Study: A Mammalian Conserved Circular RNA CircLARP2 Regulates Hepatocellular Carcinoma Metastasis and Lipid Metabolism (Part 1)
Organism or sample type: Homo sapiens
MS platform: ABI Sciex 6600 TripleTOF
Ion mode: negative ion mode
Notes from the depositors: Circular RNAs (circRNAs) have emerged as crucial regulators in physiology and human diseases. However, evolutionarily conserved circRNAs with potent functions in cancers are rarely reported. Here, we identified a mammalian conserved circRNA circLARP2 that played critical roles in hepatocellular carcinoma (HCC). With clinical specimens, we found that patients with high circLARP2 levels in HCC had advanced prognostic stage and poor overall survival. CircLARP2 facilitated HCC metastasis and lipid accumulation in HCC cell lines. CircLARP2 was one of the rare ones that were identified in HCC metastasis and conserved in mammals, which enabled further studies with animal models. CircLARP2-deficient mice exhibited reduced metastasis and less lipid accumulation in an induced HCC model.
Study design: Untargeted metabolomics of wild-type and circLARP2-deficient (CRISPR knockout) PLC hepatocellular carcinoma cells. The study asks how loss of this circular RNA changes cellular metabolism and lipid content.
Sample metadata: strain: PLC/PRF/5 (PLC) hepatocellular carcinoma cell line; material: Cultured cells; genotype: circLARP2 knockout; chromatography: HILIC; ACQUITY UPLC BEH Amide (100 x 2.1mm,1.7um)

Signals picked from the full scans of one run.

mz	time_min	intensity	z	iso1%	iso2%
684.2746	2.87	2.0e5	-	-	-
752.2621	2.87	1.1e5	-	-	-
548.2992	2.88	9.2e5	1	27	-
678.2578	2.88	2.2e5	-	-	-
814.2327	2.88	9.5e4	-	-	-
422.9463	2.88	8.8e4	-	-	-
227.2020	2.90	1.1e6	1	17	-
295.1902	2.90	5.3e5	-	-	-
357.1610	2.90	4.8e5	1	23	-
610.2698	2.90	2.2e5	-	-	-
425.1487	2.90	2.0e5	-	-	-
493.1363	2.90	1.7e5	-	-	-
561.1240	2.90	1.6e5	-	-	-
618.8540	2.90	1.6e5	-	-	-
363.1780	2.90	1.5e5	-	-	-
487.1194	2.90	1.3e5	-	-	-
396.8926	2.90	1.3e5	-	-	-
297.1540	2.90	1.2e5	-	-	-
260.9170	2.90	1.2e5	-	-	-
441.3139	2.90	1.1e5	-	-	-
334.8990	2.90	1.1e5	-	-	-
583.2588	2.90	1.0e5	-	-	-
265.1488	2.92	1.0e6	1	16	-
316.2423	2.92	8.0e5	1	20	32
506.3270	2.92	8.0e5	1	25	-
384.9368	2.92	7.7e5	1	9	-
256.9559	2.92	6.4e5	-	-	-
326.9050	2.92	4.3e5	-	-	-
320.8875	2.92	3.7e5	-	-	-
414.8912	2.92	3.4e5	-	-	-
644.8534	2.92	3.3e5	-	-	-
325.1856	2.92	3.2e5	-	-	-
258.9170	2.92	3.0e5	-	-	-
401.0794	2.92	3.0e5	1	37	-
362.9424	2.92	2.9e5	-	-	-
204.9569	2.92	2.7e5	-	-	-
254.9180	2.92	2.5e5	-	-	-
339.2012	2.92	2.4e5	-	-	-
434.8732	2.92	2.4e5	-	-	-
356.9252	2.92	2.3e5	-	-	-
226.9279	2.92	2.2e5	-	-	-
424.9129	2.92	2.2e5	-	-	-
254.9269	2.92	2.2e5	-	-	-
447.9931	2.92	2.2e5	-	-	-
351.0136	2.92	2.1e5	-	-	-
530.8687	2.92	2.0e5	-	-	-
515.9809	2.92	2.0e5	-	-	-
371.9023	2.92	1.9e5	-	-	-
502.8611	2.92	1.9e5	-	-	-
283.2653	2.92	1.9e5	-	-	-
598.8573	2.92	1.5e5	-	-	-
282.9370	2.92	1.5e5	-	-	-
592.8394	2.92	1.4e5	-	-	-
346.9035	2.92	1.4e5	-	-	-
439.8899	2.92	1.3e5	-	-	-
364.0406	2.92	1.3e5	-	-	-
686.8419	2.92	1.3e5	-	-	-
492.9006	2.92	1.2e5	-	-	-
239.9037	2.92	1.2e5	-	-	-
380.0056	2.92	1.2e5	-	-	-
521.9978	2.92	1.2e5	-	-	-
210.9499	2.92	1.1e5	-	-	-
377.2733	2.92	1.1e5	-	-	-
240.9114	2.92	1.1e5	-	-	-
536.8862	2.92	1.1e5	-	-	-
343.2617	2.92	1.0e5	-	-	-
433.8732	2.92	1.0e5	-	-	-
560.8878	2.92	1.0e5	-	-	-
509.9639	2.92	1.0e5	-	-	-
660.8289	2.92	1.0e5	-	-	-
260.8745	2.92	1.0e5	-	-	-
233.9312	2.92	1.0e5	-	-	-
222.0500	2.92	1.0e5	-	-	-
466.9019	2.92	9.9e4	-	-	-
452.8744	2.92	9.6e4	-	-	-
272.8998	2.92	9.4e4	-	-	-
280.9391	2.92	9.2e4	-	-	-
645.9394	2.92	9.2e4	-	-	-
526.8508	2.92	9.1e4	-	-	-
207.9314	2.92	9.1e4	-	-	-
363.2589	2.92	9.0e4	-	-	-
425.2922	2.92	8.9e4	-	-	-
440.8903	2.93	9.6e5	1	9	-
514.8949	2.93	8.1e5	1	11	-
288.9375	2.93	7.8e5	1	15	14
508.8779	2.93	7.1e5	1	11	-
226.9665	2.93	6.1e5	1	14	13
394.8928	2.93	5.7e5	-	-	-
576.8656	2.93	5.4e5	1	14	-
228.0647	2.93	5.4e5	-	-	-
230.9563	2.93	4.9e5	-	-	-
271.2288	2.93	4.5e5	1	22	-
280.2655	2.93	4.1e5	1	21	-
294.9544	2.93	4.0e5	1	15	18
311.1698	2.93	4.0e5	1	18	-
582.8826	2.93	3.8e5	-	-	-
278.9158	2.93	3.6e5	-	-	-
248.9007	2.93	3.3e5	-	-	-
520.9119	2.93	2.8e5	-	-	-
462.8809	2.93	2.7e5	-	-	-
456.8638	2.93	2.5e5	-	-	-
249.9789	2.93	2.5e5	-	-	-
482.8790	2.93	2.4e5	-	-	-
570.8486	2.93	2.3e5	-	-	-
217.1126	2.93	2.3e5	-	-	-
550.8666	2.93	2.1e5	-	-	-
524.8514	2.93	2.1e5	-	-	-
316.8883	2.93	2.1e5	-	-	-
264.9352	2.93	2.1e5	-	-	-
650.8704	2.93	1.9e5	-	-	-
418.3010	2.93	1.9e5	-	-	-
388.8756	2.93	1.8e5	-	-	-
285.9096	2.93	1.7e5	-	-	-
454.0107	2.93	1.6e5	-	-	-
574.3147	2.93	1.6e5	-	-	-
294.9159	2.93	1.6e5	-	-	-
303.9145	2.93	1.6e5	-	-	-
308.9080	2.93	1.4e5	-	-	-
226.9184	2.93	1.4e5	-	-	-
544.8495	2.93	1.4e5	-	-	-
322.8878	2.93	1.3e5	3	64	-
588.8999	2.93	1.3e5	-	-	-
322.9151	2.93	1.3e5	-	-	-
365.8855	2.93	1.2e5	-	-	-
651.9562	2.93	1.2e5	-	-	-
221.1550	2.93	1.1e5	-	-	-
384.8865	2.93	1.1e5	-	-	-
476.8620	2.93	1.1e5	-	-	-
718.8579	2.93	1.1e5	-	-	-
468.8988	2.93	1.0e5	-	-	-
658.3924	2.93	9.9e4	-	-	-
458.8636	2.93	9.5e4	-	-	-
620.8596	2.93	9.4e4	-	-	-
577.9515	2.93	9.1e4	-	-	-
306.9385	2.93	8.8e4	-	-	-
446.9075	2.96	1.1e6	1	9	-
372.9028	2.96	9.9e5	-	-	-
203.0603	2.96	8.3e5	1	9	-
293.1768	2.96	3.1e5	1	22	-
638.8367	2.96	2.0e5	-	-	-
231.9322	2.96	1.8e5	-	-	-
386.0225	2.96	1.7e5	-	-	-
583.9682	2.96	1.7e5	-	-	-
252.9439	2.96	1.5e5	-	-	-
706.8243	2.96	1.5e5	-	-	-
224.9390	2.96	1.5e5	-	-	-
360.9150	2.96	1.4e5	-	-	-
484.8845	2.96	1.4e5	-	-	-
402.8860	2.96	1.1e5	-	-	-
384.8752	2.96	1.1e5	-	-	-
390.8755	2.96	9.2e4	-	-	-
719.9447	2.96	9.1e4	-	-	-
332.9232	2.97	2.1e5	-	-	-
262.9381	2.97	1.9e5	-	-	-
328.9050	2.97	1.3e5	-	-	-
322.9052	2.97	1.2e5	-	-	-
249.9645	2.97	1.2e5	-	-	-
311.2027	2.97	1.1e5	-	-	-
416.8968	2.97	1.1e5	-	-	-
428.9026	2.97	1.1e5	-	-	-
297.2445	2.97	1.1e5	-	-	-
276.9201	2.97	1.0e5	-	-	-
311.0209	2.97	9.6e4	-	-	-
614.8419	2.97	9.5e4	-	-	-
292.9270	2.97	9.0e4	-	-	-
401.2922	2.99	6.0e5	1	22	-
255.2337	2.99	5.3e5	1	17	-
474.1941	2.99	4.6e5	1	24	-
403.2657	2.99	3.3e5	1	38	-
248.9102	2.99	3.1e5	-	-	-
445.2404	2.99	2.7e5	1	33	-
419.2410	2.99	1.6e5	-	-	-
712.8414	2.99	1.5e5	-	-	-
542.1815	2.99	1.2e5	-	-	-
256.9964	2.99	1.2e5	-	-	-
246.9372	2.99	1.1e5	-	-	-
296.0527	2.99	1.1e5	-	-	-
299.2237	2.99	1.0e5	-	-	-
232.9450	2.99	9.8e4	-	-	-
612.8371	2.99	9.6e4	-	-	-
301.2182	2.99	8.9e4	-	-	-
317.9524	2.99	8.8e4	-	-	-
321.2058	3.01	7.8e5	1	22	-
383.1766	3.01	6.2e5	1	27	-
667.5356	3.01	4.0e5	1	39	-
451.1645	3.01	2.7e5	-	-	-
519.1519	3.01	2.4e5	-	-	-
389.1939	3.01	2.0e5	-	-	-
587.1398	3.01	2.0e5	-	-	-
457.1814	3.01	1.9e5	-	-	-
444.3170	3.01	1.8e5	-	-	-
513.1352	3.01	1.7e5	-	-	-
620.3572	3.01	1.5e5	-	-	-
583.4964	3.01	1.3e5	-	-	-
525.1688	3.01	1.3e5	-	-	-
655.1273	3.01	1.3e5	-	-	-
649.1109	3.01	1.2e5	-	-	-
581.1226	3.01	1.2e5	-	-	-
419.3035	3.01	1.0e5	-	-	-
238.8923	3.01	1.0e5	-	-	-
566.8390	3.01	1.0e5	-	-	-
357.0895	3.01	9.0e4	-	-	-
371.2217	3.03	3.4e5	-	-	-
391.2636	3.03	2.5e5	-	-	-
352.9208	3.03	1.5e5	-	-	-
735.5230	3.03	1.2e5	-	-	-
620.3954	3.03	1.1e5	-	-	-
286.9708	3.03	1.0e5	-	-	-
552.3693	3.04	9.9e5	1	30	6
303.2340	3.04	7.7e5	1	28	-
435.2896	3.04	4.9e5	1	24	-
433.1924	3.04	2.5e5	-	-	-
478.3922	3.04	2.2e5	1	27	-
242.1769	3.04	1.3e5	-	-	-
392.2668	3.04	1.2e5	-	-	-
284.9329	3.04	9.8e4	-	-	-
503.2777	3.04	9.1e4	-	-	-
569.1681	3.04	8.9e4	-	-	-
492.3481	3.06	3.6e5	1	29	-
501.1804	3.06	1.1e5	-	-	-
399.2702	3.17	3.4e5	1	30	-
467.2584	3.17	1.2e5	-	-	-
342.2487	3.20	8.9e4	-	-	-
554.3853	3.24	1.7e5	1	26	-
532.3418	3.26	1.1e5	-	-	-
433.3187	3.28	2.7e5	1	28	-
423.2901	3.28	9.2e4	-	-	-
437.3060	3.29	1.4e5	1	27	-
279.2341	3.29	1.0e5	1	23	-
522.2755	3.29	9.3e4	-	-	-
425.2863	3.31	1.1e5	1	32	-
532.3044	3.33	5.7e5	1	29	7
600.2924	3.33	2.2e5	1	32	-
594.2752	3.33	1.5e5	1	38	-
662.2631	3.33	1.4e5	1	35	-
668.2802	3.33	1.4e5	1	35	-
730.2511	3.35	9.5e4	1	40	-
242.1770	3.40	1.3e5	-	-	-
490.3326	3.42	1.0e5	1	32	-
340.2872	3.47	4.8e5	1	21	-
408.2748	3.47	1.1e5	1	39	-
377.2746	3.67	1.6e5	1	27	-
389.2732	3.67	9.9e4	-	-	-
595.2650	3.78	1.8e5	1	34	-
368.3186	3.78	9.8e4	-	-	-
624.8710	3.78	8.9e4	-	-	-
533.2940	3.80	8.5e5	1	31	4
663.2528	3.80	1.6e5	1	33	-
550.2845	3.80	1.4e5	1	36	-
669.2697	3.80	1.2e5	1	35	-
799.2279	3.80	9.6e4	-	-	-
601.2817	3.81	2.3e5	1	34	-
372.3134	3.81	1.9e5	1	30	-
523.2651	3.81	1.2e5	1	47	-
731.2400	3.81	1.2e5	1	40	-
362.2847	3.81	1.2e5	-	-	-
349.2530	3.85	2.2e5	1	27	38
635.5458	3.85	1.4e5	1	60	-
481.2740	3.85	1.1e5	-	-	-
359.2819	3.87	2.0e5	1	31	-
413.2860	3.88	4.0e5	1	26	-
462.3281	3.90	1.3e5	1	30	-
596.3956	3.97	1.3e5	1	35	-
365.2536	3.97	1.2e5	1	28	-
403.2658	4.01	2.2e5	1	31	-
375.2685	4.05	1.2e5	1	32	25
385.2975	4.05	1.2e5	1	31	-
647.3765	4.05	1.1e5	-	-	-
498.8508	4.06	9.0e4	-	-	-
478.3323	4.08	1.2e5	1	28	-
451.3118	4.14	1.2e5	1	26	-
572.8555	4.14	8.9e4	-	-	-
504.8676	4.19	1.1e5	-	-	-
622.4119	4.22	9.3e4	1	47	-
403.3079	4.26	1.6e5	1	24	-
799.3909	4.28	1.5e5	1	41	-
393.2792	4.30	4.1e5	1	22	33
595.4276	4.30	2.3e5	1	49	-
515.1507	4.30	2.0e5	1	21	21
589.1556	4.30	1.9e5	1	33	-
293.1769	4.30	1.3e5	-	-	-
459.1973	4.30	1.3e5	-	-	-
651.1264	4.30	1.2e5	-	-	-
313.1928	4.30	1.2e5	-	-	-
793.3745	4.30	1.1e5	1	45	-
657.1431	4.30	1.0e5	1	35	-
725.3863	4.30	9.9e4	-	-	-
873.6514	4.30	8.8e4	1	62	-
385.1923	4.31	7.1e5	1	21	-
355.1596	4.31	4.8e5	1	17	-
323.2216	4.31	4.4e5	1	21	-
649.3920	4.31	3.7e5	1	42	12
231.9321	4.31	3.6e5	1	8	-
521.1676	4.31	3.2e5	1	20	-
533.4571	4.31	2.8e5	1	43	-
453.1801	4.31	2.6e5	1	25	-
663.4157	4.31	2.3e5	1	35	-
731.4035	4.31	2.2e5	1	35	-
391.2095	4.31	2.1e5	1	18	-
301.2396	4.31	1.8e5	-	-	-
601.4449	4.31	1.7e5	1	37	-
446.1628	4.31	1.6e5	-	-	-
669.4326	4.31	1.3e5	1	43	-
527.1846	4.31	1.3e5	-	-	-
941.6385	4.31	1.0e5	-	-	-
375.1633	4.31	9.8e4	-	-	-
805.6631	4.31	9.5e4	-	-	-
340.2122	4.31	9.0e4	-	-	-
879.6684	4.31	8.9e4	1	50	-
583.1384	4.33	1.2e5	1	33	-
867.3783	4.33	9.6e4	1	37	-
446.3327	4.35	1.0e5	1	35	-
472.3485	4.44	9.3e4	2	35	-
675.4076	4.49	1.1e5	1	55	-
479.1958	4.51	4.6e5	1	22	-
615.1711	4.51	2.9e5	1	23	-
647.4593	4.51	2.0e5	1	31	-
783.4351	4.51	2.0e5	1	40	-
585.4888	4.51	1.9e5	1	45	-
609.1544	4.51	1.5e5	1	39	-
721.4640	4.51	1.3e5	-	-	-
366.2275	4.51	1.1e5	-	-	-
411.2079	4.53	9.6e5	1	24	4
349.2374	4.53	9.6e5	1	21	-
393.2792	4.53	7.5e5	1	22	30
547.1834	4.53	3.7e5	1	26	-
417.2250	4.53	3.6e5	1	19	-
541.1665	4.53	2.2e5	1	30	18
381.1752	4.53	1.9e5	1	19	-
715.4469	4.53	1.8e5	1	55	-
653.4765	4.53	1.5e5	1	41	-
327.2554	4.53	1.5e5	1	27	-
683.1586	4.53	1.4e5	1	26	-
639.5594	4.53	1.4e5	1	50	-
502.2255	4.53	1.4e5	1	27	-
339.2097	4.53	1.3e5	-	-	-
723.5987	4.53	1.3e5	1	53	-
851.4227	4.53	1.3e5	1	41	-
401.1790	4.53	1.0e5	1	34	-
403.3079	4.55	5.6e5	1	27	-
485.2130	4.55	2.6e5	1	21	-
553.2001	4.55	1.5e5	1	35	-
677.1421	4.55	1.2e5	1	40	-
395.2304	4.55	1.0e5	-	-	-
580.4008	4.56	1.5e5	1	31	-
427.3017	4.74	1.4e5	1	26	-
436.8792	4.81	1.4e5	-	-	-
566.8385	4.89	9.4e4	-	-	-
560.3357	4.99	3.2e5	1	38	9
622.3063	5.01	9.7e4	1	35	-
628.3237	5.03	1.3e5	1	43	-
459.3291	5.10	1.2e5	1	26	-
498.8506	5.17	9.5e4	-	-	-
459.3291	5.44	3.3e5	1	41	-
459.3290	5.77	1.4e5	1	40	-
442.8958	5.79	9.5e4	-	-	-
377.2847	5.79	8.8e4	-	-	-
624.4271	5.91	1.0e5	1	43	-
650.4430	5.96	3.4e5	1	34	10
359.1552	5.96	9.6e4	-	-	-
443.2491	5.98	7.6e5	1	32	10
489.2550	5.98	1.3e5	-	-	-
546.8552	6.01	9.8e4	-	-	-
506.3633	6.05	1.9e5	-	-	-
395.9100	6.05	1.0e5	-	-	-
583.3794	6.09	5.7e5	1	36	29
661.3959	6.09	9.5e4	-	-	-
488.8962	6.12	2.3e5	-	-	-
300.9033	6.14	2.4e5	-	-	-
368.8910	6.14	2.4e5	-	-	-
374.9080	6.14	1.5e5	-	-	-
504.8677	6.14	1.3e5	-	-	-
302.9003	6.14	1.0e5	-	-	-
306.9202	6.16	2.2e5	-	-	-
232.9153	6.16	1.8e5	-	-	-
238.9323	6.16	1.7e5	-	-	-
1368.7681	6.16	1.2e5	1	85	-
572.8555	6.16	1.1e5	-	-	-
484.8850	6.16	1.1e5	-	-	-
308.9173	6.16	9.7e4	-	-	-
478.8677	6.16	8.8e4	-	-	-
384.9367	6.17	8.7e5	-	-	-
452.9245	6.17	5.2e5	1	10	-
576.8656	6.17	3.7e5	-	-	-
420.9083	6.17	3.4e5	-	-	-
218.9827	6.17	3.0e5	-	-	-
482.8788	6.17	2.7e5	-	-	-
550.8669	6.17	2.1e5	-	-	-
556.8837	6.17	1.7e5	-	-	-
424.9129	6.17	1.6e5	-	-	-
570.8487	6.17	1.4e5	-	-	-
316.8883	6.17	1.4e5	-	-	-
712.8417	6.17	1.3e5	-	-	-
396.8925	6.17	1.1e5	-	-	-
676.4584	6.17	1.1e5	-	-	-
430.8624	6.17	9.4e4	-	-	-
706.8246	6.17	9.2e4	-	-	-
288.9540	6.17	9.2e4	-	-	-
560.8881	6.17	9.0e4	-	-	-
508.8777	6.19	4.9e5	1	12	-
